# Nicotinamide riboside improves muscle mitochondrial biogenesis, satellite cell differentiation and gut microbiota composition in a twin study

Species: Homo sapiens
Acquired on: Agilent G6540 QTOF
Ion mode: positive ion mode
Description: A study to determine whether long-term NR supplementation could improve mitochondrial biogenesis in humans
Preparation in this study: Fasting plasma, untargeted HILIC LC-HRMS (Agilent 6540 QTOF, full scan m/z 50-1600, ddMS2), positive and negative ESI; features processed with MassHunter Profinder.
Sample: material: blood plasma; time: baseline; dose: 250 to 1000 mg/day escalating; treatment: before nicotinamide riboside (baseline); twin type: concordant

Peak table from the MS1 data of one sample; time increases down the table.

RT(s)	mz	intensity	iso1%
414	747.957	6.3e2	-
415	468.967	1.5e3	-
415	244.191	9.5e2	-
415	664.457	7.9e2	-
415	675.671	4.6e2	-
415	147.054	4.6e2	-
415	276.196	8.0e2	-
415	472.967	7.1e2	-
415	530.790	6.8e2	48
416	227.175	7.5e2	-
416	239.149	5.6e2	-
416	114.091	4.0e2	-
417	600.470	5.1e2	-
417	282.282	5.3e2	-
418	534.040	1.7e3	51
418	556.022	1.1e3	-
418	200.040	7.3e2	-
418	501.076	6.8e2	-
418	358.371	4.3e2	-
419	178.059	2.7e3	-
419	502.088	1.9e3	-
419	711.086	5.5e2	-
419	365.064	1.2e3	-
419	225.130	9.6e2	-
419	689.108	7.2e2	-
419	538.043	6.4e2	-
419	226.160	5.3e2	-
419	693.107	5.0e2	-
419	279.160	4.5e2	-
420	130.086	9.6e2	-
420	524.070	7.8e2	-
420	111.056	6.4e2	-
420	527.435	6.3e2	-
420	373.067	5.1e2	-
420	557.020	4.0e2	-
421	226.157	6.7e2	-
421	184.144	4.2e2	-
421	199.143	4.2e2	-
422	351.330	4.7e2	-
422	209.137	4.4e2	-
422	556.443	6.7e2	-
422	367.992	4.7e2	-
422	266.223	4.1e2	-
423	243.288	5.5e2	-
423	325.200	4.2e2	-
423	285.297	4.2e2	-
423	126.104	1.2e3	-
423	548.054	6.4e2	-
423	203.064	4.8e2	-
424	199.131	5.6e2	-
425	103.050	5.0e2	-
425	251.185	4.6e2	-
425	497.424	4.5e2	-
425	142.097	4.3e2	-
425	109.076	9.1e2	-
425	125.071	6.0e2	-
426	679.511	4.4e2	-
426	150.112	4.0e2	-
426	350.326	1.1e3	-
426	308.296	6.6e2	-
426	186.981	4.9e2	-
426	195.187	4.1e2	-
427	90.935	4.4e2	-
428	538.536	5.6e2	-
428	162.113	5.1e2	-
428	571.461	5.0e2	-
428	289.293	4.6e2	-
428	425.366	4.5e2	-
428	156.113	4.2e2	-
428	259.072	4.0e2	-
428	197.101	2.5e3	-
428	371.212	1.8e3	-
428	116.070	1.4e3	-
428	521.128	7.7e2	-
428	145.985	5.1e2	-
428	210.157	4.2e2	-
429	130.097	1.2e3	-
429	520.120	6.8e2	-
429	553.084	6.6e2	-
429	158.093	6.6e2	-
429	226.160	6.4e2	-
429	584.473	6.0e2	-
429	316.321	5.4e2	-
430	237.233	4.9e2	-
430	193.143	8.8e2	-
430	308.292	5.9e2	-
431	368.998	8.0e2	-
431	239.150	5.5e2	-
431	198.159	4.3e2	-
431	182.985	1.1e3	-
431	123.055	5.1e2	-
431	172.956	4.7e2	-
431	348.020	4.3e2	-
432	141.959	9.1e2	-
432	208.133	4.9e2	-
432	513.416	4.1e2	-
433	184.985	7.5e2	-
433	279.159	5.3e2	-
433	312.362	4.3e2	-
433	191.138	4.1e2	-
433	708.505	5.5e2	-
433	212.148	5.1e2	-
434	322.285	5.9e2	-
435	244.191	7.5e2	-
436	570.462	8.1e2	-
436	395.355	7.7e2	-
436	496.421	1.0e3	-
436	203.064	5.4e2	-
436	142.098	5.3e2	-
436	165.111	4.1e2	-
436	139.050	4.0e2	-
437	492.113	8.7e2	-
437	157.060	6.0e2	-
437	143.117	6.0e2	-
437	157.170	5.3e2	-
437	437.344	4.7e2	-
437	84.080	2.1e3	-
437	347.138	1.8e3	-
437	493.122	1.6e3	-
437	129.102	1.4e3	-
437	525.079	5.7e2	-
437	247.037	5.4e2	-
437	639.226	4.9e2	-
437	547.060	4.0e2	-
438	382.379	1.0e3	-
438	638.220	6.7e2	-
438	671.181	5.1e2	-
438	256.176	4.5e2	-
439	394.165	9.1e2	-
439	255.155	5.9e2	-
439	226.158	5.8e2	-
439	191.076	4.4e2	-
439	229.198	4.1e2	-
439	439.383	5.7e2	-
439	239.149	5.2e2	-
439	312.327	4.5e2	-
439	395.167	4.4e2	-
440	302.136	8.0e2	-
440	111.055	5.7e2	-
440	272.235	4.6e2	-
440	123.055	4.3e2	-
441	212.144	6.8e2	-
441	225.129	5.5e2	-
441	377.326	4.9e2	-
441	103.050	4.2e2	-
441	70.065	1.6e3	-
441	316.323	4.3e2	-
442	479.107	5.1e2	-
442	413.265	5.0e2	-
444	123.084	9.9e2	-
444	168.122	7.2e2	-
444	707.491	5.8e2	-
445	167.013	6.6e2	-
445	325.200	5.4e2	-
445	114.066	5.3e2	-
445	162.126	5.2e2	-
445	142.947	4.9e2	-
445	145.076	4.5e2	-
445	537.535	1.0e3	-
445	367.991	5.3e2	-
445	157.063	4.7e2	-
446	193.142	6.6e2	-
446	125.985	6.4e2	-
446	229.198	5.1e2	-
446	114.091	4.7e2	-
447	210.161	4.6e2	-
447	169.062	4.3e2	-
447	226.182	5.0e2	-
448	244.191	9.6e2	-
448	298.103	6.4e2	-
448	312.363	5.8e2	-
448	439.385	5.4e2	-
449	64.016	1.5e3	-
449	276.196	9.5e2	-
449	112.039	5.4e2	-
450	658.510	6.3e2	-
450	139.050	4.8e2	-
450	311.313	4.2e2	-
450	156.114	4.4e2	-
450	279.161	4.1e2	-
452	114.054	5.2e2	-
452	571.462	4.6e2	-
452	315.081	7.4e2	-
453	359.009	1.8e3	-
453	293.099	1.1e3	-
453	565.568	6.5e2	-
453	394.985	5.0e2	-
454	483.408	8.0e2	-
454	158.153	5.4e2	-
455	195.185	5.5e2	-
455	243.288	4.6e2	-
456	110.008	2.6e3	16
456	265.016	1.0e3	-
456	197.990	7.2e2	-
456	208.135	6.3e2	-
456	337.970	5.7e2	-
456	240.018	4.9e2	-
456	239.017	1.3e3	-
456	223.989	1.2e3	-
456	285.970	4.6e2	-
456	241.015	4.0e2	-
458	239.148	5.3e2	-
458	513.414	4.3e2	-
458	308.295	6.0e2	-
458	203.064	5.7e2	-
459	340.352	5.4e2	-
459	125.986	7.7e2	-
460	437.344	6.1e2	-
460	123.055	5.1e2	-
461	699.023	1.6e3	-
461	458.020	7.9e2	-
461	212.144	7.3e2	-
461	353.013	6.3e2	-
461	336.324	5.9e2	-
461	697.026	2.5e3	-
461	370.999	2.0e3	-
461	721.001	1.1e3	-
461	719.006	1.0e3	-
461	372.995	9.8e2	-
461	152.118	9.4e2	-
461	141.959	6.7e2	-
461	208.133	6.5e2	-
462	229.199	6.1e2	-
462	156.077	5.7e2	-
462	137.070	5.0e2	-
462	103.049	4.9e2	-
463	398.374	4.4e2	-
463	237.232	4.0e2	-
463	395.356	5.8e2	-
463	166.121	5.3e2	-
463	316.321	4.5e2	-
463	453.397	4.0e2	-
464	225.132	5.9e2	-
464	497.423	4.4e2	-
464	364.339	4.7e2	-
464	243.288	4.1e2	-
465	394.165	1.0e3	-
465	384.405	5.5e2	-
465	157.169	4.9e2	-
465	393.291	4.1e2	-
466	222.113	1.0e3	-
466	244.192	1.1e3	-
466	364.343	6.9e2	-
466	437.348	4.1e2	-
467	266.221	4.2e2	-
467	227.174	8.3e2	-
467	103.049	5.6e2	-
467	584.473	4.8e2	-
468	112.040	6.1e2	-
468	350.015	4.1e2	-
469	325.201	5.4e2	-
469	116.070	4.4e2	-
471	225.130	8.3e2	-
471	111.055	5.2e2	-
471	142.947	5.0e2	-
471	312.363	4.4e2	-
472	436.341	1.4e3	-
472	377.327	4.3e2	-
473	182.985	7.7e2	-
473	165.110	4.9e2	-
473	181.133	4.0e2	-
474	168.122	5.0e2	-
475	266.225	5.2e2	-
475	316.321	5.7e2	-
476	263.013	1.3e3	-
476	145.985	8.2e2	-
476	146.080	5.9e2	-
476	276.965	5.8e2	-
477	366.910	1.8e3	-
477	105.954	1.2e3	-
477	675.675	1.2e3	53
477	160.061	1.1e3	-
477	350.933	8.2e2	-
477	470.880	7.5e2	-
477	147.076	6.0e2	-
477	486.855	5.7e2	-
477	354.339	4.9e2	-
477	311.315	4.9e2	-
477	263.088	2.5e3	-
477	382.881	1.4e3	-
477	308.915	1.2e3	-
477	371.864	6.5e2	-
477	272.229	5.4e2	-
477	162.126	4.5e2	-
478	122.054	1.1e3	-
478	276.196	8.1e2	-
478	346.010	7.9e2	-
478	142.939	1.1e3	-
478	313.871	4.5e2	-
478	493.962	4.2e2	-
479	262.888	5.0e2	-
479	527.433	4.8e2	-
480	234.949	5.3e2	-
480	218.975	5.1e2	-
480	527.428	5.0e2	-
480	202.996	5.0e2	-
480	195.187	4.6e2	-
481	380.339	8.4e2	-
481	199.129	4.9e2	-
481	137.071	4.0e2	-
481	212.144	6.7e2	-
481	664.455	6.0e2	-
482	384.401	5.9e2	-
482	437.347	5.9e2	-
482	428.338	5.3e2	-
482	165.112	4.7e2	-
483	129.102	6.5e2	-
483	708.507	5.9e2	-
483	142.098	5.6e2	-
483	139.050	5.0e2	-
483	350.329	1.0e3	-
483	243.288	6.3e2	-
483	229.200	5.7e2	-
483	239.149	5.4e2	-
483	322.286	5.2e2	-
484	393.291	5.3e2	-
485	308.292	5.6e2	-
485	584.473	4.1e2	-
486	218.977	8.6e2	-
486	237.233	6.2e2	-
486	284.296	6.7e2	-
486	143.117	4.4e2	-
486	364.958	4.2e2	-
488	344.876	2.5e3	-
488	386.864	8.6e2	-
488	516.822	7.6e2	-
488	682.753	7.0e2	-
488	540.446	6.7e2	-
488	413.266	6.4e2	-
488	412.863	5.6e2	-
488	259.937	4.5e2	-
488	296.970	4.2e2	-
489	385.903	2.4e3	-
489	474.834	2.2e3	-
489	84.959	2.2e3	-
489	64.016	1.7e3	-
489	578.792	1.6e3	-
489	604.793	1.1e3	-
489	552.793	7.6e2	-
489	140.917	4.6e2	-
489	453.891	4.6e2	-
489	646.779	4.4e2	-
489	318.877	2.8e3	-
489	359.903	1.8e3	-
489	750.733	4.2e2	-
490	489.860	5.2e2	-
491	323.932	1.1e3	-
491	171.005	5.5e2	-
491	454.849	5.3e2	-
491	422.836	5.2e2	-
491	480.798	5.9e2	-
492	282.905	1.6e3	-
492	266.222	4.3e2	-
492	245.915	5.7e2	-
493	195.186	4.1e2	-
494	271.918	5.3e2	-
494	235.000	1.3e3	-
494	468.390	7.8e2	-
494	307.914	7.3e2	-
494	336.325	5.7e2	-
494	340.349	4.4e2	-
496	226.159	6.5e2	-
496	177.956	6.2e2	-
496	364.342	5.8e2	-
496	124.039	4.4e2	-
496	203.064	4.5e2	-
497	218.981	8.2e2	-
497	350.892	7.2e2	-
497	193.973	8.2e2	-
497	225.131	6.2e2	-
497	181.133	4.0e2	-
497	346.011	4.0e2	-
498	325.202	4.5e2	-
499	152.947	7.3e2	-
499	540.448	5.4e2	-
499	244.190	6.0e2	-
500	227.176	6.3e2	-
500	111.055	5.1e2	-
500	210.160	4.3e2	-
501	288.290	1.4e3	-
501	282.904	1.0e3	-
501	350.325	9.1e2	-
501	136.931	5.5e2	-
502	439.381	6.1e2	-
502	312.362	5.8e2	-
502	147.055	4.3e2	-
502	537.535	8.9e2	-
502	123.085	6.5e2	-
502	211.001	5.8e2	-
502	212.143	5.7e2	-
502	229.198	4.3e2	-
503	218.984	8.2e2	-
503	347.017	4.6e2	-
503	245.916	4.2e2	-
503	483.408	4.1e2	-
503	384.403	4.8e2	-
503	476.954	4.5e2	-
504	378.980	1.2e3	-
504	503.959	1.2e3	-
505	244.192	6.3e2	-
